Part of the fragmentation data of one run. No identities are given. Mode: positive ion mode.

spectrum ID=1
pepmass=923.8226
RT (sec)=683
MZ & RA % \\
226.951 & 100 \\
362.925 & 19 \\
243.936 & 19 \\
430.911 & 17 \\
158.976 & 10 \\
216.920 & 10 \\
226.897 & 9 \\
447.909 & 9 \\
176.068 & 8 \\
379.910 & 8 \\
186.997 & 7 \\
312.039 & 7 \\
922.017 & 6 \\
227.946 & 5 \\
343.214 & 5 \\
200.954 & 5 \\
566.897 & 5 \\
770.824 & 5 \\
363.918 & 5 \\

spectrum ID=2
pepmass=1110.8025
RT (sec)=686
MZ & RA % \\
226.952 & 100 \\
430.917 & 81 \\
362.926 & 38 \\
498.907 & 34 \\
566.890 & 24 \\
294.944 & 17 \\
431.916 & 13 \\
634.872 & 11 \\
702.861 & 11 \\
567.890 & 9 \\
498.840 & 8 \\
634.834 & 7 \\
294.916 & 7 \\
770.869 & 6 \\
437.186 & 6 \\
226.895 & 6 \\
362.828 & 6 \\
200.955 & 5 \\
498.805 & 5 \\
363.931 & 4 \\
502.007 & 4 \\
838.835 & 4 \\

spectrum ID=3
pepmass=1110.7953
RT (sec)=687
MZ & RA % \\
226.952 & 100 \\
430.914 & 92 \\
362.905 & 38 \\
362.922 & 36 \\
498.907 & 35 \\
566.888 & 33 \\
294.942 & 15 \\
431.904 & 10 \\
634.880 & 9 \\
158.959 & 8 \\
226.884 & 8 \\
567.890 & 7 \\
770.854 & 7 \\
838.856 & 6 \\
363.922 & 6 \\
702.873 & 6 \\
702.948 & 5 \\
362.851 & 5 \\
462.930 & 5 \\
474.944 & 5 \\
703.882 & 5 \\
200.919 & 4 \\

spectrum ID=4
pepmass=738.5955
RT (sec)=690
MZ & RA % \\
670.611 & 100 \\
226.954 & 55 \\
671.611 & 42 \\
672.607 & 17 \\
158.961 & 16 \\
671.510 & 8 \\
294.930 & 6 \\
362.914 & 6 \\
270.969 & 6 \\
671.404 & 6 \\
312.031 & 5 \\
326.946 & 5 \\
174.952 & 5 \\
673.612 & 5 \\
270.896 & 4 \\
548.138 & 4 \\
260.918 & 4 \\
210.996 & 4 \\
332.955 & 4 \\

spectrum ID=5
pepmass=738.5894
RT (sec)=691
MZ & RA % \\
670.613 & 100 \\
671.613 & 70 \\
226.949 & 54 \\
158.965 & 19 \\
672.616 & 11 \\
670.411 & 7 \\
362.917 & 7 \\
671.501 & 6 \\
430.896 & 5 \\
270.975 & 5 \\
239.079 & 5 \\
294.948 & 4 \\
252.974 & 4 \\
200.952 & 4 \\
428.214 & 4 \\
216.962 & 4 \\

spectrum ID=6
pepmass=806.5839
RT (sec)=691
MZ & RA % \\
670.608 & 100 \\
226.951 & 87 \\
671.605 & 47 \\
158.963 & 16 \\
430.903 & 12 \\
294.939 & 10 \\
362.929 & 9 \\
227.955 & 8 \\
672.631 & 7 \\
200.952 & 6 \\
176.072 & 6 \\
326.900 & 6 \\
216.918 & 5 \\
265.978 & 5 \\
158.929 & 5 \\
226.896 & 5 \\
672.549 & 5 \\
217.087 & 5 \\
243.940 & 5 \\
328.102 & 5 \\
260.950 & 5 \\
671.411 & 5 \\

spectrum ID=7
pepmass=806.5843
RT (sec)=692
MZ & RA % \\
670.613 & 100 \\
226.948 & 69 \\
671.602 & 42 \\
158.965 & 28 \\
200.953 & 15 \\
362.917 & 11 \\
298.030 & 9 \\
430.907 & 9 \\
270.969 & 9 \\
227.965 & 8 \\
498.904 & 8 \\
672.543 & 7 \\
135.003 & 7 \\
670.476 & 7 \\
672.600 & 6 \\
294.935 & 6 \\
430.859 & 5 \\
123.948 & 5 \\
159.967 & 5 \\
95.088 & 5 \\
623.510 & 5 \\
672.661 & 5 \\

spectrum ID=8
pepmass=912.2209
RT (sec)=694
MZ & RA % \\
226.954 & 100 \\
912.216 & 86 \\
362.927 & 22 \\
158.962 & 20 \\
356.075 & 18 \\
430.906 & 16 \\
162.056 & 12 \\
200.949 & 11 \\
298.024 & 11 \\
355.061 & 8 \\
434.075 & 8 \\
431.917 & 8 \\
640.944 & 8 \\
239.099 & 7 \\
227.953 & 7 \\
300.067 & 7 \\
281.056 & 7 \\
498.908 & 7 \\
360.027 & 7 \\
359.038 & 6 \\
299.030 & 6 \\
362.878 & 6 \\

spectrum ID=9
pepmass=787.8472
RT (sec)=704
MZ & RA % \\
226.954 & 100 \\
158.966 & 26 \\
243.939 & 18 \\
312.038 & 16 \\
447.910 & 13 \\
311.932 & 12 \\
294.940 & 11 \\
362.921 & 10 \\
226.913 & 10 \\
200.959 & 9 \\
269.997 & 9 \\
175.025 & 9 \\
308.882 & 8 \\
378.910 & 8 \\
176.056 & 8 \\
184.076 & 7 \\
270.982 & 7 \\
363.925 & 7 \\
379.908 & 6 \\
309.928 & 6 \\
447.105 & 6 \\
421.230 & 6 \\

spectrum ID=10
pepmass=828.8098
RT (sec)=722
MZ & RA % \\
226.950 & 100 \\
216.922 & 35 \\
158.963 & 30 \\
352.897 & 29 \\
420.880 & 10 \\
270.975 & 10 \\
354.890 & 9 \\
362.931 & 9 \\
294.930 & 9 \\
218.916 & 8 \\
134.989 & 7 \\
424.861 & 7 \\
474.947 & 7 \\
352.974 & 6 \\
421.892 & 6 \\
418.947 & 6 \\
621.882 & 6 \\
215.010 & 6 \\
252.970 & 5 \\
627.039 & 5 \\
686.718 & 5 \\
425.217 & 5 \\

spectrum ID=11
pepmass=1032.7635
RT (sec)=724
MZ & RA % \\
226.950 & 100 \\
362.929 & 34 \\
430.908 & 24 \\
216.924 & 21 \\
158.963 & 20 \\
420.879 & 18 \\
362.901 & 18 \\
556.857 & 17 \\
488.865 & 16 \\
352.898 & 14 \\
422.883 & 13 \\
294.936 & 13 \\
226.902 & 12 \\
227.948 & 11 \\
692.854 & 10 \\
336.906 & 10 \\
702.860 & 9 \\
270.983 & 8 \\
558.838 & 8 \\
134.999 & 8 \\
420.781 & 8 \\
405.993 & 7 \\

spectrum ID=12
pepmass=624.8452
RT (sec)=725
MZ & RA % \\
622.032 & 100 \\
216.918 & 53 \\
158.966 & 51 \\
226.951 & 48 \\
623.029 & 29 \\
540.004 & 18 \\
200.955 & 18 \\
218.919 & 16 \\
135.004 & 12 \\
284.913 & 9 \\
477.988 & 8 \\
175.955 & 8 \\
352.956 & 7 \\
475.960 & 7 \\
243.946 & 7 \\
270.976 & 6 \\
393.962 & 6 \\
331.924 & 6 \\
557.987 & 6 \\
146.984 & 6 \\
247.935 & 5 \\
283.024 & 5 \\

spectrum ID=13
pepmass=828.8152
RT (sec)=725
MZ & RA % \\
226.952 & 100 \\
216.924 & 36 \\
420.877 & 30 \\
362.926 & 22 \\
352.894 & 19 \\
200.953 & 17 \\
270.976 & 14 \\
218.916 & 12 \\
158.962 & 12 \\
294.950 & 8 \\
416.963 & 6 \\
489.923 & 5 \\
281.001 & 5 \\
421.901 & 5 \\
336.917 & 4 \\
430.908 & 4 \\
552.942 & 4 \\
540.898 & 4 \\
490.951 & 4 \\
555.830 & 4 \\
285.914 & 4 \\
558.862 & 4 \\

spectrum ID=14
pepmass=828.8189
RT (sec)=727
MZ & RA % \\
226.950 & 100 \\
216.925 & 49 \\
158.963 & 23 \\
352.897 & 22 \\
200.951 & 21 \\
294.938 & 16 \\
430.917 & 15 \\
218.921 & 12 \\
420.867 & 11 \\
354.895 & 10 \\
362.925 & 9 \\
526.254 & 9 \\
420.895 & 9 \\
184.076 & 8 \\
226.906 & 7 \\
421.920 & 6 \\
526.216 & 6 \\
226.864 & 6 \\
488.871 & 6 \\
134.999 & 5 \\
422.866 & 5 \\
624.842 & 5 \\

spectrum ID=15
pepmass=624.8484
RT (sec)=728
MZ & RA % \\
622.031 & 100 \\
226.952 & 53 \\
216.922 & 36 \\
623.028 & 25 \\
158.963 & 24 \\
200.951 & 19 \\
540.009 & 14 \\
218.916 & 10 \\
413.977 & 7 \\
477.962 & 6 \\
475.996 & 5 \\
510.253 & 5 \\
621.912 & 5 \\
393.964 & 5 \\
415.977 & 4 \\
541.018 & 4 \\
125.993 & 4 \\
558.030 & 4 \\
135.003 & 4 \\
245.939 & 4 \\
336.921 & 4 \\
270.975 & 4 \\

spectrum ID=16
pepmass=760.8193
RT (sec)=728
MZ & RA % \\
226.952 & 100 \\
216.922 & 56 \\
218.922 & 31 \\
158.967 & 30 \\
200.954 & 26 \\
352.891 & 25 \\
184.076 & 20 \\
362.930 & 17 \\
420.879 & 13 \\
294.941 & 11 \\
336.923 & 7 \\
227.955 & 7 \\
353.912 & 7 \\
185.072 & 6 \\
270.956 & 6 \\
286.911 & 6 \\
621.425 & 6 \\
146.002 & 5 \\
163.996 & 5 \\
244.978 & 5 \\
135.004 & 5 \\
285.925 & 5 \\

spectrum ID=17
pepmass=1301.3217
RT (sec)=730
MZ & RA % \\
1301.320 & 100 \\
226.950 & 86 \\
1299.328 & 78 \\
294.938 & 28 \\
216.924 & 14 \\
1299.126 & 13 \\
1020.153 & 9 \\
566.890 & 9 \\
158.962 & 8 \\
557.890 & 7 \\
362.921 & 7 \\
200.945 & 7 \\
702.887 & 7 \\
430.901 & 7 \\
896.797 & 7 \\
760.838 & 7 \\
1032.771 & 6 \\
760.771 & 6 \\
810.775 & 6 \\
964.754 & 6 \\
357.081 & 5 \\
556.853 & 5 \\

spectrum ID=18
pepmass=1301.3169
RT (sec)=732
MZ & RA % \\
226.951 & 100 \\
1301.317 & 46 \\
1299.326 & 29 \\
1299.239 & 18 \\
362.913 & 14 \\
430.895 & 12 \\
770.870 & 11 \\
828.823 & 10 \\
158.962 & 9 \\
556.864 & 7 \\
488.860 & 7 \\
995.794 & 6 \\
1038.947 & 6 \\
1118.754 & 6 \\
1059.724 & 6 \\
362.857 & 6 \\
294.920 & 6 \\
556.822 & 6 \\
583.839 & 6 \\
850.703 & 5 \\
1208.665 & 5 \\
430.860 & 5 \\

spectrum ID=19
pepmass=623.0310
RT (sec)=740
MZ & RA % \\
540.005 & 100 \\
623.032 & 88 \\
477.993 & 38 \\
558.013 & 30 \\
393.971 & 27 \\
475.997 & 21 \\
415.978 & 15 \\
455.982 & 14 \\
413.986 & 12 \\
541.009 & 11 \\
331.951 & 11 \\
280.895 & 10 \\
557.922 & 10 \\
349.960 & 10 \\
236.906 & 8 \\
415.941 & 8 \\
457.992 & 8 \\
416.975 & 8 \\
351.954 & 8 \\
478.982 & 7 \\
289.945 & 7 \\
559.020 & 6 \\

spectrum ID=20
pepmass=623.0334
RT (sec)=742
MZ & RA % \\
623.031 & 100 \\
540.006 & 96 \\
477.984 & 34 \\
558.019 & 33 \\
475.994 & 33 \\
393.972 & 29 \\
455.990 & 27 \\
331.953 & 19 \\
413.977 & 18 \\
541.009 & 13 \\
289.946 & 11 \\
287.955 & 11 \\
457.988 & 8 \\
415.984 & 7 \\
415.957 & 7 \\
351.943 & 7 \\
125.994 & 7 \\
291.930 & 6 \\
353.961 & 6 \\
395.957 & 6 \\
311.954 & 6 \\
349.964 & 5 \\

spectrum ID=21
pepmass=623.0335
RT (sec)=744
MZ & RA % \\
540.007 & 100 \\
623.034 & 77 \\
558.019 & 32 \\
477.986 & 27 \\
475.992 & 26 \\
393.972 & 23 \\
455.988 & 19 \\
415.970 & 17 \\
331.944 & 17 \\
541.010 & 13 \\
413.972 & 12 \\
351.960 & 10 \\
391.971 & 6 \\
287.943 & 6 \\
478.995 & 6 \\
457.969 & 6 \\
373.952 & 6 \\
291.940 & 5 \\
329.956 & 5 \\
290.926 & 5 \\
395.962 & 5 \\
559.022 & 5 \\

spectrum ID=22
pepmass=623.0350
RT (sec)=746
MZ & RA % \\
540.006 & 100 \\
623.032 & 99 \\
558.013 & 41 \\
477.986 & 38 \\
475.998 & 21 \\
455.986 & 20 \\
393.972 & 20 \\
415.971 & 16 \\
541.008 & 13 \\
331.951 & 13 \\
413.979 & 12 \\
289.944 & 11 \\
351.960 & 9 \\
559.010 & 5 \\
269.936 & 5 \\
457.958 & 5 \\
395.974 & 4 \\
333.957 & 4 \\
391.970 & 4 \\
477.917 & 4 \\
247.934 & 4 \\
290.928 & 4 \\

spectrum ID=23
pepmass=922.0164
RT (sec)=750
MZ & RA % \\
922.013 & 100 \\
301.142 & 6 \\
302.142 & 4 \\
158.886 & 4 \\
676.024 & 3 \\
649.267 & 3 \\
282.848 & 3 \\
248.894 & 3 \\
680.691 & 3 \\

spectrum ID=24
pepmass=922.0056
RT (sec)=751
MZ & RA % \\
922.014 & 100 \\
301.142 & 14 \\
789.997 & 5 \\
266.916 & 5 \\
746.616 & 4 \\
622.038 & 4 \\
705.993 & 4 \\
648.058 & 4 \\
789.831 & 4 \\
666.805 & 4 \\
687.359 & 4 \\
298.172 & 3 \\
565.951 & 3 \\

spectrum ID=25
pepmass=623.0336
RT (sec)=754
MZ & RA % \\
623.034 & 100 \\
540.005 & 97 \\
477.990 & 48 \\
558.016 & 32 \\
393.972 & 21 \\
455.989 & 20 \\
475.995 & 20 \\
413.979 & 16 \\
541.009 & 16 \\
415.969 & 14 \\
331.953 & 13 \\
351.961 & 10 \\
289.949 & 7 \\
457.979 & 7 \\
478.986 & 6 \\
395.968 & 6 \\
416.950 & 5 \\
329.959 & 5 \\
391.974 & 4 \\
287.951 & 4 \\
291.938 & 4 \\
353.958 & 4 \\

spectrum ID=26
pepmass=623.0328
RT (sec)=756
MZ & RA % \\
540.006 & 100 \\
623.030 & 87 \\
477.987 & 38 \\
558.015 & 35 \\
475.996 & 24 \\
455.985 & 22 \\
393.969 & 20 \\
413.977 & 19 \\
351.963 & 12 \\
415.968 & 12 \\
331.952 & 11 \\
541.005 & 10 \\
353.955 & 8 \\
289.943 & 8 \\
457.985 & 7 \\
329.962 & 6 \\
352.947 & 5 \\
291.939 & 5 \\
125.991 & 5 \\
287.948 & 5 \\
395.968 & 5 \\
290.929 & 5 \\

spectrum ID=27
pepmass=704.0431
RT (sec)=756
MZ & RA % \\
644.015 & 100 \\
645.017 & 16 \\
643.927 & 14 \\
644.944 & 7 \\
622.055 & 7 \\
226.955 & 6 \\
457.940 & 5 \\
339.961 & 5 \\
246.880 & 4 \\
436.928 & 4 \\
535.845 & 4 \\

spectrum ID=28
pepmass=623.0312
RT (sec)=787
MZ & RA % \\
540.007 & 100 \\
623.032 & 93 \\
477.989 & 44 \\
558.017 & 36 \\
393.970 & 23 \\
475.994 & 23 \\
455.987 & 20 \\
415.973 & 18 \\
413.976 & 15 \\
541.008 & 15 \\
331.954 & 14 \\
351.961 & 10 \\
289.944 & 7 \\
457.982 & 7 \\
478.980 & 5 \\
290.932 & 5 \\
269.939 & 5 \\
395.967 & 5 \\
559.019 & 5 \\
373.961 & 5 \\
353.951 & 4 \\
329.956 & 4 \\

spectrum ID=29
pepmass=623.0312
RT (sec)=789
MZ & RA % \\
540.005 & 100 \\
623.033 & 99 \\
477.990 & 42 \\
558.015 & 34 \\
393.973 & 24 \\
475.994 & 21 \\
455.985 & 18 \\
415.973 & 16 \\
331.952 & 12 \\
541.009 & 12 \\
413.974 & 11 \\
457.983 & 9 \\
351.964 & 8 \\
373.964 & 6 \\
289.941 & 6 \\
559.013 & 6 \\
287.948 & 6 \\
395.966 & 5 \\
333.952 & 5 \\
269.938 & 5 \\
478.991 & 5 \\
329.958 & 5 \\

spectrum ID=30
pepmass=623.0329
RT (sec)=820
MZ & RA % \\
540.007 & 100 \\
623.032 & 87 \\
477.989 & 35 \\
558.017 & 34 \\
475.995 & 25 \\
393.972 & 24 \\
455.988 & 19 \\
415.972 & 16 \\
413.978 & 14 \\
331.955 & 13 \\
541.012 & 11 \\
351.964 & 10 \\
289.944 & 9 \\
291.939 & 6 \\
457.983 & 6 \\
290.926 & 5 \\
395.967 & 5 \\
287.949 & 5 \\
329.959 & 5 \\
478.981 & 5 \\
353.954 & 5 \\
373.965 & 5 \\

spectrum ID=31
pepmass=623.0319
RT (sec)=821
MZ & RA % \\
540.007 & 100 \\
623.033 & 89 \\
477.989 & 40 \\
558.019 & 35 \\
475.994 & 25 \\
393.972 & 24 \\
455.987 & 19 \\
415.971 & 16 \\
413.976 & 16 \\
331.954 & 12 \\
541.009 & 12 \\
351.961 & 10 \\
289.945 & 8 \\
457.985 & 7 \\
353.952 & 7 \\
290.929 & 6 \\
287.945 & 6 \\
291.939 & 5 \\
559.016 & 5 \\
478.992 & 4 \\
274.931 & 4 \\
269.938 & 4 \\

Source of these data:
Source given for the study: animalia
Instrument: maXis
Preparation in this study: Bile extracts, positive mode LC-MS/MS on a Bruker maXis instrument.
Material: bile
Method: positive mode LC-MS/MS, maXis
Project: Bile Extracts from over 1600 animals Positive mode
